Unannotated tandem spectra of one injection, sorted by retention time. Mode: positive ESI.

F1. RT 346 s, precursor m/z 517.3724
```
	184.074   812
	292.027   118
	355.220   159
	367.257   121
	449.163   115
	479.313   118
	514.304   118
	515.294   379
	515.357   146
	517.376   1000
```

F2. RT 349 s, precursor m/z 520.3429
```
	104.105   115
	125.092   32
	184.073   490
	185.076   35
	433.186   41
	517.314   55
	517.369   268
	518.340   40
	518.372   107
	520.340   1000
```

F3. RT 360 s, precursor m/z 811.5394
```
	184.075   15
	193.121   9
	213.110   10
	807.478   12
	807.582   27
	808.517   11
	808.555   15
	809.429   27
	809.472   14
	811.539   1000
```

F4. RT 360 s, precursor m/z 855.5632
```
	299.208   13
	421.192   14
	617.378   13
	851.571   47
	852.476   14
	852.573   50
	853.464   17
	853.588   487
	854.011   13
	855.565   1000
```

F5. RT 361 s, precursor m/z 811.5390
```
	89.061   10
	133.088   10
	242.282   11
	645.340   9
	807.419   11
	807.581   47
	808.574   15
	809.450   21
	809.569   15
	811.538   1000
```

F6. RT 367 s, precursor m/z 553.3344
```
	211.094   67
	227.202   141
	343.246   76
	536.327   62
	539.319   56
	549.385   66
	551.317   127
	551.354   123
	551.399   63
	553.332   1000
```

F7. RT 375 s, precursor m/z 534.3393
```
	133.085   104
	141.164   62
	177.109   65
	221.139   70
	452.387   55
	457.352   360
	458.360   59
	531.333   132
	532.357   99
	534.339   1000
```

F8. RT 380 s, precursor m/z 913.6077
```
	89.059   7
	177.112   6
	471.239   6
	909.618   83
	910.614   56
	911.623   29
	913.608   1000
```

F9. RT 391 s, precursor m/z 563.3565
```
	133.087   26
	141.165   59
	177.113   36
	199.205   16
	221.144   22
	289.139   16
	560.346   16
	560.897   23
	561.397   1000
	563.359   671
```

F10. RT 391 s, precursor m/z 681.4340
```
	177.106   24
	297.255   15
	341.262   57
	369.225   20
	516.386   15
	661.437   19
	678.403   28
	678.466   36
	679.409   114
	681.433   1000
```

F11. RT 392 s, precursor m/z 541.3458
```
	89.062   51
	133.085   77
	177.113   56
	227.133   74
	245.137   106
	523.362   59
	538.344   66
	538.830   45
	539.351   108
	541.346   1000
```

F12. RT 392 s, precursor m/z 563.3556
```
	109.101   31
	141.164   37
	205.117   22
	227.128   27
	277.097   23
	297.234   24
	560.348   101
	560.881   42
	561.397   1000
	563.358   786
```

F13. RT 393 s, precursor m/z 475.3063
```
	85.098   37
	108.086   41
	115.073   30
	117.092   29
	133.087   41
	135.081   29
	472.282   34
	472.797   38
	473.345   1000
	475.307   792
```

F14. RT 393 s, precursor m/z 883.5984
```
	121.100   9
	205.164   9
	473.228   9
	879.496   17
	879.600   35
	880.512   12
	880.613   32
	881.478   14
	881.604   28
	883.596   1000
```

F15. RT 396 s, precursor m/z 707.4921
```
	184.077   13
	188.098   6
	428.276   7
	694.443   6
	703.540   7
	704.426   8
	704.492   19
	705.432   34
	705.508   11
	707.491   1000
```

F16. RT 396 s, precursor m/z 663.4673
```
	127.112   8
	184.072   24
	269.189   9
	361.173   10
	500.393   15
	627.464   9
	660.476   16
	661.405   23
	661.494   41
	663.463   1000
```

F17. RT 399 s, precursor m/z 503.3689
```
	108.087   615
	117.090   581
	137.106   264
	146.114   112
	157.124   115
	175.133   285
	195.149   94
	204.153   123
	233.174   313
	501.340   1000
```

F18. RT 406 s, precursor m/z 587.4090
```
	117.089   644
	172.107   544
	175.133   1000
	201.126   869
	230.149   494
	409.345   663
	584.378   681
	584.878   500
	585.395   856
	587.412   656
```

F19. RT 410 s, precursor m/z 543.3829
```
	81.033   254
	117.091   1000
	157.102   301
	175.132   435
	186.125   738
	215.144   385
	227.128   196
	389.251   264
	505.336   314
	541.314   199
```

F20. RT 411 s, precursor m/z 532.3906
```
	87.043   173
	108.086   537
	117.092   1000
	137.107   590
	166.128   477
	175.132   676
	204.153   219
	233.182   193
	309.226   150
	425.313   151
```

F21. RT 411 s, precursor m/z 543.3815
```
	81.033   344
	117.091   921
	157.104   406
	175.133   430
	186.125   1000
	215.147   432
	233.174   377
	244.162   562
	389.252   750
	447.294   265
```

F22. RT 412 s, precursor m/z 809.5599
```
	123.084   6
	141.165   6
	339.250   6
	805.595   7
	806.499   11
	806.599   12
	807.442   9
	807.490   16
	807.543   13
	809.559   1000
```

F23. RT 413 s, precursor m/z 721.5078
```
	179.102   6
	184.074   36
	189.111   7
	227.131   7
	716.867   6
	718.412   7
	718.460   13
	718.565   6
	719.433   76
	721.507   1000
```

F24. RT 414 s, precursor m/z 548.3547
```
	85.102   33
	89.060   72
	133.088   69
	177.114   50
	537.371   48
	537.866   44
	545.397   326
	545.873   74
	546.407   161
	548.354   1000
```

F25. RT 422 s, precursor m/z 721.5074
```
	719.445   7
	721.508   1000
```

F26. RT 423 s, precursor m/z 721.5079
```
	719.442   9
	721.507   1000
```

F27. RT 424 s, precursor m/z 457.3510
```
	135.115   11
	173.132   10
	419.332   8
	421.346   34
	437.337   26
	438.344   22
	439.359   53
	440.363   11
	455.352   355
	457.350   1000
```

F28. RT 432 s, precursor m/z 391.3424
```
	85.101   126
	89.060   658
	133.087   564
	141.165   68
	151.096   65
	177.114   146
	195.123   781
	197.232   81
	285.279   86
	391.344   1000
```

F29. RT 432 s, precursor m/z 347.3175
```
	89.060   565
	90.063   52
	107.072   52
	128.149   47
	133.087   222
	141.160   83
	151.097   1000
	152.098   46
	198.235   54
	347.313   200
```

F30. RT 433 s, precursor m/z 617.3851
```
	89.061   65
	133.085   68
	276.158   62
	393.970   77
	475.999   77
	477.991   74
	540.009   117
	615.417   81
	615.727   177
	617.383   1000
```

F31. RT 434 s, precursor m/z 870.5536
```
	89.060   24
	133.085   38
	177.116   28
	421.260   15
	431.348   14
	866.555   18
	867.574   28
	868.074   134
	868.576   127
	870.551   1000
```

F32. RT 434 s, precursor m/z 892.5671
```
	89.061   32
	133.088   30
	166.089   16
	177.113   22
	441.333   31
	453.341   16
	889.542   27
	890.087   137
	890.584   100
	892.567   1000
```

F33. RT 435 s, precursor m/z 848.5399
```
	89.058   21
	133.086   19
	177.113   14
	221.138   16
	298.173   10
	837.556   17
	845.533   18
	846.058   156
	846.563   182
	848.540   1000
```

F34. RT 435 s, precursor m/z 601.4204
```
	81.031   402
	117.089   1000
	157.104   480
	175.132   490
	186.125   743
	215.142   575
	273.186   316
	389.254   339
	563.374   289
	598.483   270
```

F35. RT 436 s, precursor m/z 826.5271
```
	89.060   25
	133.086   26
	177.111   15
	221.138   21
	816.038   21
	823.522   15
	823.584   25
	824.047   181
	824.551   204
	826.526   1000
```

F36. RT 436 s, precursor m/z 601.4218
```
	81.031   357
	117.090   618
	157.104   306
	175.134   479
	186.124   1000
	215.145   824
	244.166   518
	273.188   338
	447.292   456
	505.338   391
```

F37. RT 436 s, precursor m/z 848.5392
```
	89.061   23
	133.084   30
	177.108   25
	265.168   19
	333.187   13
	845.023   13
	845.531   19
	846.062   136
	846.557   147
	848.538   1000
```

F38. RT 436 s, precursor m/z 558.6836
```
	89.059   90
	133.085   95
	166.089   44
	177.111   53
	188.103   47
	210.114   48
	221.138   42
	556.677   80
	557.009   86
	558.680   1000
```

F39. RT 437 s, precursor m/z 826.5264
```
	89.061   13
	133.085   17
	177.113   15
	815.532   16
	816.531   12
	822.570   10
	823.575   34
	824.047   125
	824.549   169
	826.528   1000
```

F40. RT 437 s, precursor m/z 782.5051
```
	89.060   27
	133.085   35
	177.114   35
	199.125   15
	265.163   17
	779.490   22
	779.555   21
	780.022   113
	780.521   138
	782.500   1000
```

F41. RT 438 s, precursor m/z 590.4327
```
	108.087   690
	117.090   768
	137.107   633
	166.128   301
	175.133   1000
	195.150   241
	204.154   510
	233.175   601
	588.032   493
	588.372   282
```

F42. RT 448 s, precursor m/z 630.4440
```
	117.091   95
	157.104   57
	175.133   70
	186.124   170
	215.145   94
	389.251   52
	447.293   60
	505.337   55
	628.410   1000
	628.911   731
```

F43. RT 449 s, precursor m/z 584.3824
```
	89.060   40
	133.086   23
	177.111   29
	188.103   16
	461.268   14
	573.391   38
	573.896   35
	581.904   72
	582.404   39
	584.382   1000
```

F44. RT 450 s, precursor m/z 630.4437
```
	117.091   654
	157.103   401
	175.133   452
	186.124   919
	215.144   562
	244.166   521
	389.250   446
	505.338   398
	628.407   1000
	628.906   670
```

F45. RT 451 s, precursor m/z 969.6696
```
	523.357   8
	965.725   26
	966.728   15
	969.671   1000
```

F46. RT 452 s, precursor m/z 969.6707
```
	523.362   8
	965.714   28
	966.728   11
	967.655   5
	969.670   1000
```

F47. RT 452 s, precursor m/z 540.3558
```
	89.060   35
	133.084   22
	177.113   24
	417.240   11
	417.744   11
	529.366   23
	529.866   16
	537.876   20
	538.390   11
	540.356   1000
```

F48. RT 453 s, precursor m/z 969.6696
```
	89.061   5
	133.085   5
	523.361   15
	524.367   6
	965.713   23
	966.720   9
	967.661   7
	967.712   5
	969.671   1000
```

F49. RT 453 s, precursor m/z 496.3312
```
	89.061   49
	133.088   31
	177.113   53
	188.105   22
	243.125   16
	373.224   16
	485.345   24
	493.322   18
	494.338   23
	496.331   1000
```

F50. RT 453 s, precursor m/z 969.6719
```
	89.059   7
	521.350   6
	523.363   31
	524.372   5
	965.724   26
	966.716   10
	967.640   6
	969.670   1000
```

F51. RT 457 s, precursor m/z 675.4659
```
	617.460   116
	618.465   30
	619.466   13
	671.454   17
	671.961   47
	672.428   35
	672.461   28
	672.943   18
	673.433   14
	675.466   1000
```

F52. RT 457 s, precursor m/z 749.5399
```
	746.586   6
	749.539   1000
```

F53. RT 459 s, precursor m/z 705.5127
```
	702.560   6
	705.512   1000
```

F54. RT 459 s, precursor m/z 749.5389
```
	745.583   7
	749.539   1000
```

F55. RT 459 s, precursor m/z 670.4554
```
	108.086   22
	115.076   20
	117.092   31
	175.133   44
	186.125   26
	233.173   29
	244.165   33
	617.457   51
	667.435   21
	670.456   1000
```

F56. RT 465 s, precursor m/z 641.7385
```
	89.060   61
	133.085   90
	166.087   40
	177.111   66
	213.108   48
	634.411   41
	639.437   47
	639.748   111
	640.085   123
	641.737   1000
```

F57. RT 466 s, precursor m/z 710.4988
```
	117.092   1000
	175.133   428
	186.125   511
	215.146   923
	233.175   669
	237.159   757
	244.167   724
	273.188   412
	447.292   653
	549.375   412
```

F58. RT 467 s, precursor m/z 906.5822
```
	89.059   30
	133.084   9
	177.113   13
	421.232   10
	441.354   9
	789.465   9
	903.594   29
	904.101   72
	904.604   95
	906.580   1000
```

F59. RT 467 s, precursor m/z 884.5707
```
	89.059   21
	133.088   16
	177.113   17
	265.163   8
	852.570   10
	880.604   26
	881.620   24
	882.091   96
	882.594   172
	884.568   1000
```

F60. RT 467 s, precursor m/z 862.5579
```
	89.061   9
	133.085   19
	144.077   9
	265.165   10
	851.560   12
	859.550   12
	859.622   9
	860.074   82
	860.578   196
	862.556   1000
```

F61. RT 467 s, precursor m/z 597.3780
```
	89.061   63
	133.086   87
	144.077   42
	177.112   63
	188.106   38
	221.137   28
	254.143   31
	309.170   25
	595.715   32
	597.377   1000
```

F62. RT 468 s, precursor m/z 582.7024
```
	89.060   82
	133.085   124
	144.077   58
	177.112   75
	188.105   76
	210.115   34
	221.141   37
	309.172   34
	581.048   32
	582.702   1000
```

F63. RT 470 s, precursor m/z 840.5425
```
	89.060   21
	133.087   30
	177.112   21
	807.541   22
	808.044   12
	836.573   30
	837.576   23
	838.060   144
	838.562   231
	840.542   1000
```

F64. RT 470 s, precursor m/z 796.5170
```
	89.061   19
	133.087   26
	177.113   24
	221.140   20
	786.027   13
	792.553   17
	793.541   15
	794.037   163
	794.539   289
	796.516   1000
```

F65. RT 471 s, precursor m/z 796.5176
```
	89.060   13
	117.092   11
	133.086   16
	177.113   24
	221.140   8
	792.559   15
	793.545   18
	794.037   103
	794.538   224
	796.517   1000
```

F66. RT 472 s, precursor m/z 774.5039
```
	89.060   25
	117.092   14
	133.085   28
	175.132   12
	177.112   24
	221.138   13
	763.515   12
	772.025   168
	772.525   287
	774.503   1000
```

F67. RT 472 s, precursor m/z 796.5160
```
	89.060   18
	133.085   25
	177.111   17
	221.140   12
	786.030   13
	792.555   20
	793.535   21
	794.037   122
	794.537   271
	796.516   1000
```

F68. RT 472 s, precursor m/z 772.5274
```
	89.061   83
	133.086   117
	175.134   44
	177.113   82
	199.127   44
	341.341   37
	741.491   48
	763.516   51
	770.044   77
	772.523   1000
```

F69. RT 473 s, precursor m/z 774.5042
```
	89.059   27
	117.092   11
	133.085   17
	177.111   20
	742.001   12
	764.011   14
	771.516   11
	772.026   127
	772.526   319
	774.504   1000
```

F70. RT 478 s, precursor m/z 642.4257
```
	89.059   28
	133.085   34
	177.112   35
	199.125   14
	221.139   25
	631.435   29
	631.936   19
	639.947   104
	640.448   83
	642.424   1000
```

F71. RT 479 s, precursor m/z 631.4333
```
	89.060   534
	133.085   477
	166.090   291
	177.113   343
	188.104   282
	210.117   377
	232.130   411
	627.904   1000
	628.404   727
	631.437   296
```

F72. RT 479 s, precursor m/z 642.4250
```
	89.060   28
	133.087   40
	177.112   24
	199.127   9
	221.139   18
	631.436   19
	631.934   13
	639.945   71
	640.448   52
	642.424   1000
```

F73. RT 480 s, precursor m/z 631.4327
```
	89.060   752
	133.085   525
	166.091   333
	177.113   397
	188.103   355
	210.117   341
	232.130   455
	627.901   601
	628.401   1000
	631.435   291
```

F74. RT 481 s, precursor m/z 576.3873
```
	89.060   34
	133.085   60
	177.112   42
	199.125   14
	221.139   28
	565.391   16
	565.897   15
	573.908   29
	574.405   25
	576.385   1000
```

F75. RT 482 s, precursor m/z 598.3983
```
	89.060   38
	133.087   30
	177.112   31
	199.125   13
	461.268   11
	587.403   17
	587.914   16
	595.919   37
	596.419   34
	598.398   1000
```

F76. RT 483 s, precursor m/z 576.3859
```
	89.060   32
	133.085   38
	155.100   18
	177.113   38
	221.139   17
	565.395   26
	565.896   23
	573.908   39
	574.408   37
	576.385   1000
```

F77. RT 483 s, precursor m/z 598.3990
```
	89.060   38
	133.085   22
	177.111   18
	221.140   10
	254.144   10
	587.404   28
	587.910   16
	595.921   43
	596.424   29
	598.398   1000
```

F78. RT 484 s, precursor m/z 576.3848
```
	89.060   25
	133.085   32
	177.112   23
	221.138   14
	543.386   7
	565.394   26
	565.894   16
	573.911   26
	574.409   17
	576.384   1000
```

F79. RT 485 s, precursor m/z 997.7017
```
	89.060   6
	993.752   22
	994.760   7
	997.701   1000
```

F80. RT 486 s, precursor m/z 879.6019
```
	439.358   16
	440.360   11
	441.335   14
	821.596   77
	822.600   35
	875.093   21
	875.594   48
	876.099   29
	876.593   11
	879.602   1000
```

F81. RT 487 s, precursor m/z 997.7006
```
	89.060   6
	133.085   5
	993.756   23
	994.752   7
	997.702   1000
```

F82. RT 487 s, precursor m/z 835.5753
```
	117.091   10
	175.133   10
	777.570   82
	778.575   36
	831.564   47
	832.069   21
	832.562   12
	832.638   12
	833.540   10
	835.575   1000
```

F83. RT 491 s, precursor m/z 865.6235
```
	861.672   11
	865.623   1000
```

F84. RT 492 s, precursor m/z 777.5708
```
	773.620   11
	777.571   1000
```

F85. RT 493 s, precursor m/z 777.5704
```
	773.618   8
	777.571   1000
```

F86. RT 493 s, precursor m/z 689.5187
```
	687.497   10
	689.518   1000
```

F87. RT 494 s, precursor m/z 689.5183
```
	689.518   1000
```

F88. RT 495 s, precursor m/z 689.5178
```
	689.518   1000
```

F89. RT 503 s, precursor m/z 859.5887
```
	101.096   18
	108.087   19
	117.091   22
	175.135   20
	429.373   579
	430.378   207
	431.380   25
	857.106   54
	857.612   65
	859.586   1000
```

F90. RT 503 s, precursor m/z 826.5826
```
	99.079   504
	186.123   608
	244.166   569
	273.187   618
	389.252   488
	447.291   738
	563.375   547
	822.549   1000
	823.047   974
	823.551   562
```

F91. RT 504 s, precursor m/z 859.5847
```
	99.079   23
	117.090   22
	175.134   49
	233.174   25
	429.373   565
	430.375   225
	431.379   30
	857.110   59
	857.619   41
	859.586   1000
```

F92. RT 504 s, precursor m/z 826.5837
```
	117.090   1000
	175.132   952
	186.124   764
	215.148   949
	331.228   678
	447.291   749
	505.335   847
	822.550   931
	823.050   994
	823.553   837
```

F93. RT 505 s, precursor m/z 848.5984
```
	99.081   503
	101.095   418
	186.124   406
	233.178   425
	259.173   414
	273.185   503
	505.333   452
	844.562   665
	845.070   1000
	845.558   798
```

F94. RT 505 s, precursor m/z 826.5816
```
	117.090   1000
	175.133   656
	186.124   604
	244.167   728
	273.187   814
	302.208   638
	389.255   608
	505.334   559
	563.377   610
	823.052   590
```

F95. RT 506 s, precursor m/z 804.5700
```
	117.090   744
	175.134   760
	215.144   1000
	244.165   750
	273.187   881
	389.254   678
	447.295   825
	505.334   966
	621.422   774
	679.458   815
```

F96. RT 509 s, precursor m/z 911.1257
```
	101.096   22
	117.089   33
	175.132   44
	233.178   30
	907.655   61
	908.144   58
	908.655   73
	909.142   30
	909.619   89
	911.124   1000
```

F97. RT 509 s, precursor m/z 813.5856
```
	115.074   388
	117.092   584
	175.133   1000
	233.178   548
	262.198   316
	389.251   363
	563.378   311
	621.422   399
	737.505   329
	813.581   869
```

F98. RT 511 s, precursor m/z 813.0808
```
	117.091   835
	157.123   394
	175.133   584
	233.173   459
	447.294   788
	505.333   690
	563.378   645
	621.417   584
	809.048   385
	813.082   1000
```

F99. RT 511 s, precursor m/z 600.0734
```
	108.085   69
	117.092   68
	166.126   66
	175.132   34
	186.123   40
	195.806   41
	244.168   46
	411.370   38
	597.446   40
	600.068   1000
```

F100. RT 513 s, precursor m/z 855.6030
```
	117.092   1000
	175.132   707
	244.166   616
	302.209   518
	505.337   515
	563.379   533
	621.417   600
	679.465   535
	851.574   888
	852.072   922
```
